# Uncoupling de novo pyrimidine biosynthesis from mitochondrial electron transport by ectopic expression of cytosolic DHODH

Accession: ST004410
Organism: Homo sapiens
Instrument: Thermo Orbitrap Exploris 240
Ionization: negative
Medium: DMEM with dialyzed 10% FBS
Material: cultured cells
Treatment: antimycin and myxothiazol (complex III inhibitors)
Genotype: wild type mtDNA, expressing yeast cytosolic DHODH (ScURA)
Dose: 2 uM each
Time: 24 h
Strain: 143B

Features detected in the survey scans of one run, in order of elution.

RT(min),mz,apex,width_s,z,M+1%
20.95,87.045,2.7e5,13,-,-
20.97,165.041,1.7e5,14,-,-
20.97,377.982,1.7e5,7,-,-
20.98,285.271,1.9e5,5,-,-
21.03,80.965,4.8e5,9,-,-
21.03,115.076,2.4e5,36,-,-
21.05,325.184,2.6e5,14,-,-
21.05,162.982,2.3e5,39,-,-
21.05,178.903,1.7e5,7,-,-
21.06,162.960,5.1e5,10,-,-
21.08,80.012,2.4e5,11,-,-
21.08,339.199,1.7e5,4,-,-
21.08,199.134,1.7e5,16,-,-
21.09,60.985,2.1e5,19,-,-
21.09,417.975,1.8e5,13,-,-
21.13,143.108,2.4e5,21,-,-
21.13,61.005,1.9e5,20,-,-
21.14,312.914,1.8e5,9,-,-
21.16,199.000,2.8e5,20,-,-
21.16,85.029,2.7e5,59,-,-
21.16,185.155,1.8e5,7,-,-
21.21,244.906,2.3e5,39,-,-
21.24,221.155,2.0e5,7,-,-
21.24,68.996,1.9e5,10,-,-
21.25,162.960,3.3e5,10,-,-
21.25,205.160,2.0e5,15,-,-
21.25,184.968,1.9e5,13,-,-
21.27,61.004,2.3e5,31,-,-
21.27,61.006,1.4e5,6,-,-
21.29,60.986,7.2e5,7,-,-
21.29,290.029,2.3e5,58,-,-
21.29,87.045,2.0e5,22,-,-
21.30,169.098,2.1e5,61,-,-
21.30,166.994,1.8e5,16,-,-
21.30,204.913,1.7e5,18,-,-
21.32,131.071,1.7e5,7,-,-
21.32,213.186,1.5e5,7,-,-
21.32,281.161,1.5e5,7,-,-
21.32,185.155,1.2e5,9,-,-
21.33,377.982,1.9e5,8,-,-
21.35,271.228,2.2e5,15,-,-
21.35,89.043,2.0e5,8,-,-
21.35,285.271,1.9e5,13,-,-
21.38,293.176,2.9e5,82,-,-
21.38,400.867,2.2e5,14,-,-
21.45,60.986,6.2e5,10,-,-
21.45,162.982,2.6e5,23,-,-
21.48,226.865,5.0e5,18,-,-
21.49,204.913,2.1e5,31,-,-
21.49,269.249,2.0e5,22,-,-
21.49,154.087,1.3e5,8,-,-
21.51,205.160,1.7e5,27,-,-
21.53,165.041,1.8e5,7,-,-
21.54,157.087,2.3e5,11,-,-
21.56,60.009,2.8e5,100,-,-
21.56,185.155,2.2e5,14,-,-
21.56,60.998,1.9e5,10,-,-
21.57,377.982,2.7e5,10,-,-
21.59,61.000,7.0e5,7,-,-
21.59,325.184,2.5e5,17,-,-
21.62,178.903,2.1e5,34,-,-
21.64,60.990,7.2e5,8,-,-
21.64,60.987,5.0e5,7,-,-
21.64,87.045,2.0e5,37,-,-
21.67,237.134,2.9e5,28,-,-
21.69,235.121,3.3e5,16,-,-
21.70,199.134,1.7e5,11,-,-
21.72,115.076,2.3e5,12,-,-
21.75,165.041,1.8e5,10,-,-
21.75,244.906,1.8e5,14,-,-
21.77,199.000,2.3e5,28,-,-
21.77,325.184,2.0e5,9,-,-
21.77,271.228,1.5e5,13,-,-
21.78,269.249,2.0e5,8,-,-
21.81,162.982,2.1e5,6,-,-
21.81,131.071,1.4e5,7,-,-
21.88,206.950,1.5e5,12,-,-
21.88,93.035,1.2e5,10,-,-
21.89,169.098,2.1e5,5,-,-
21.91,166.054,1.5e6,116,-,-
21.93,184.961,3.1e5,22,-,-
21.94,199.134,2.0e5,15,-,-
21.97,157.087,2.4e5,32,-,-
21.97,162.982,2.2e5,24,-,-
21.99,226.863,5.3e5,21,-,-
21.99,89.043,1.9e5,25,-,-
21.99,102.064,1.5e5,6,-,-
22.04,80.012,1.8e5,13,-,-
22.05,60.991,1.4e6,10,-,-
22.09,311.169,1.5e5,14,-,-
22.12,377.982,1.3e5,8,-,-
22.17,297.244,4.2e5,12,-,-
22.18,71.014,1.8e5,7,-,-
22.21,204.913,2.3e5,8,-,-
22.23,310.878,1.2e5,6,-,-
22.29,143.071,2.3e5,25,-,-
22.29,199.000,2.2e5,22,-,-
22.29,199.134,1.4e5,7,-,-
22.31,73.030,5.7e5,115,-,-
22.36,213.186,1.9e5,11,-,-
